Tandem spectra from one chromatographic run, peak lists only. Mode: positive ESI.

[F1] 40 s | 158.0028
mz 97.0073 height 36
mz 106.9917 height 26
mz 125.0023 height 100

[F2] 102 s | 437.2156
mz 119.0195 height 3
mz 217.1042 height 26
mz 243.1005 height 64
mz 265.1099 height 3
mz 311.8370 height 3
mz 324.0525 height 5
mz 370.7346 height 3
mz 385.0711 height 3
mz 419.2057 height 13
mz 437.2154 height 100

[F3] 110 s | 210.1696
mz 54.0631 height 25
mz 55.0765 height 25
mz 65.9890 height 26
mz 83.0847 height 30
mz 95.1162 height 26
mz 100.8623 height 23
mz 136.0758 height 59
mz 164.0694 height 28
mz 192.1012 height 100
mz 192.1383 height 57

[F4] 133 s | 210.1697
mz 73.9003 height 20
mz 95.9920 height 28
mz 99.9470 height 23
mz 164.1045 height 36
mz 168.1011 height 44
mz 178.1221 height 27
mz 192.1006 height 100
mz 192.1373 height 58
mz 195.0433 height 39
mz 196.9718 height 23

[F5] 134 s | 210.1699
mz 75.9042 height 28
mz 121.0634 height 29
mz 162.0400 height 33
mz 164.1056 height 59
mz 192.1006 height 63
mz 192.1370 height 100
mz 195.0441 height 94

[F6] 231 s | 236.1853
mz 150.0546 height 100
mz 162.0908 height 51
mz 190.0044 height 44
mz 190.0853 height 45
mz 194.1176 height 65
mz 198.0395 height 32
mz 206.1171 height 28
mz 208.0964 height 52
mz 218.0805 height 71
mz 218.1530 height 37

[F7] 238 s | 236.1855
mz 109.0885 height 35
mz 150.0549 height 100
mz 154.0853 height 17
mz 162.0905 height 25
mz 180.1009 height 17
mz 190.0047 height 71
mz 194.1169 height 29
mz 204.1012 height 24
mz 206.1163 height 28
mz 218.1534 height 28

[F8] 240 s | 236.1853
mz 109.0883 height 49
mz 146.0590 height 20
mz 150.0546 height 93
mz 190.0047 height 100
mz 190.0853 height 17
mz 194.1164 height 23
mz 204.1009 height 21
mz 206.1173 height 38
mz 218.0792 height 18
mz 218.1533 height 30

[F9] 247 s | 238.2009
mz 150.0911 height 40
mz 153.8468 height 24
mz 166.0491 height 100
mz 178.0878 height 49
mz 178.1210 height 25
mz 186.8107 height 23
mz 194.2255 height 24
mz 210.1120 height 27
mz 220.0973 height 37
mz 220.1700 height 68

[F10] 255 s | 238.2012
mz 84.0156 height 21
mz 121.1011 height 22
mz 164.1063 height 38
mz 166.0495 height 44
mz 178.0861 height 33
mz 192.1012 height 36
mz 200.1824 height 21
mz 203.0650 height 30
mz 220.0968 height 51
mz 220.1699 height 100

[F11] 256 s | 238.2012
mz 164.1071 height 40
mz 166.0485 height 45
mz 174.0919 height 28
mz 178.0854 height 52
mz 178.1199 height 49
mz 210.1123 height 36
mz 220.0955 height 73
mz 220.1327 height 32
mz 220.1694 height 100
mz 225.0995 height 28

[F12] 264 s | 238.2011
mz 87.8756 height 22
mz 90.0435 height 20
mz 96.9057 height 20
mz 96.9883 height 20
mz 134.0596 height 24
mz 177.1271 height 33
mz 192.1019 height 46
mz 220.0965 height 28
mz 220.1327 height 21
mz 220.1693 height 100

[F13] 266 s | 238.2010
mz 55.0800 height 14
mz 88.9835 height 16
mz 142.0584 height 21
mz 164.1060 height 27
mz 178.0854 height 36
mz 189.8332 height 15
mz 192.1009 height 30
mz 195.1385 height 15
mz 220.0956 height 19
mz 220.1690 height 100

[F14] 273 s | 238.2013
mz 62.9428 height 20
mz 150.8721 height 20
mz 164.1060 height 37
mz 170.1693 height 18
mz 178.0856 height 18
mz 178.1223 height 27
mz 192.1015 height 36
mz 192.1372 height 19
mz 220.0947 height 36
mz 220.1704 height 100

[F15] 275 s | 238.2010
mz 56.9932 height 16
mz 107.1084 height 15
mz 164.1064 height 36
mz 178.1225 height 37
mz 192.1012 height 39
mz 202.0857 height 24
mz 206.1181 height 16
mz 220.0965 height 23
mz 220.1295 height 16
mz 220.1700 height 100

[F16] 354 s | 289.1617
mz 257.1357 height 100
mz 271.1512 height 70
mz 289.1617 height 89

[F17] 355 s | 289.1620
mz 257.1354 height 100
mz 271.1510 height 50
mz 289.1617 height 71

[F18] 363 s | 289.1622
mz 257.1354 height 35
mz 271.1510 height 100
mz 289.1619 height 86

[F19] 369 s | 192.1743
mz 105.0331 height 3
mz 108.0439 height 1
mz 136.0745 height 1
mz 149.1194 height 1
mz 150.0900 height 1
mz 164.0703 height 4
mz 164.1053 height 1
mz 174.0909 height 3
mz 177.0407 height 1
mz 192.1743 height 100

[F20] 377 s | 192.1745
mz 105.0331 height 7
mz 108.0443 height 1
mz 149.0469 height 1
mz 149.1194 height 1
mz 150.0912 height 1
mz 164.0704 height 13
mz 164.1055 height 1
mz 174.0910 height 2
mz 177.0417 height 2
mz 192.1743 height 100

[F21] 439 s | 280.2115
mz 63.0949 height 38
mz 66.9951 height 35
mz 118.9546 height 37
mz 133.0005 height 42
mz 154.1340 height 40
mz 220.0591 height 39
mz 220.0972 height 52
mz 234.1117 height 34
mz 262.1425 height 100
mz 262.2155 height 66

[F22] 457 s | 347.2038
mz 315.1775 height 44
mz 329.1931 height 47
mz 347.2037 height 100

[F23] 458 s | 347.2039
mz 315.1773 height 50
mz 329.1930 height 50
mz 347.2036 height 100

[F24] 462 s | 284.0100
mz 175.0993 height 49
mz 203.0942 height 13
mz 256.0156 height 53
mz 268.9871 height 100
mz 284.0106 height 53

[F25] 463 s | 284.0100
mz 175.0990 height 58
mz 203.0939 height 14
mz 256.0153 height 52
mz 268.9867 height 100
mz 284.0102 height 52

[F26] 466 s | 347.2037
mz 315.1774 height 28
mz 329.1931 height 84
mz 347.2040 height 100

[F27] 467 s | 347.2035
mz 315.1776 height 28
mz 329.1933 height 83
mz 347.2041 height 100

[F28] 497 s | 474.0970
mz 105.0331 height 11
mz 149.0595 height 100
mz 238.9999 height 6
mz 265.0156 height 6
mz 283.0259 height 18
mz 316.0022 height 6

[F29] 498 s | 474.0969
mz 105.0331 height 11
mz 149.0595 height 100
mz 238.9997 height 7
mz 265.0154 height 6
mz 283.0259 height 17
mz 316.0025 height 6

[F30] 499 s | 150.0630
mz 105.0331 height 10
mz 106.0365 height 31
mz 150.0627 height 100

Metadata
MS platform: Q Exactive
Run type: blank
Project: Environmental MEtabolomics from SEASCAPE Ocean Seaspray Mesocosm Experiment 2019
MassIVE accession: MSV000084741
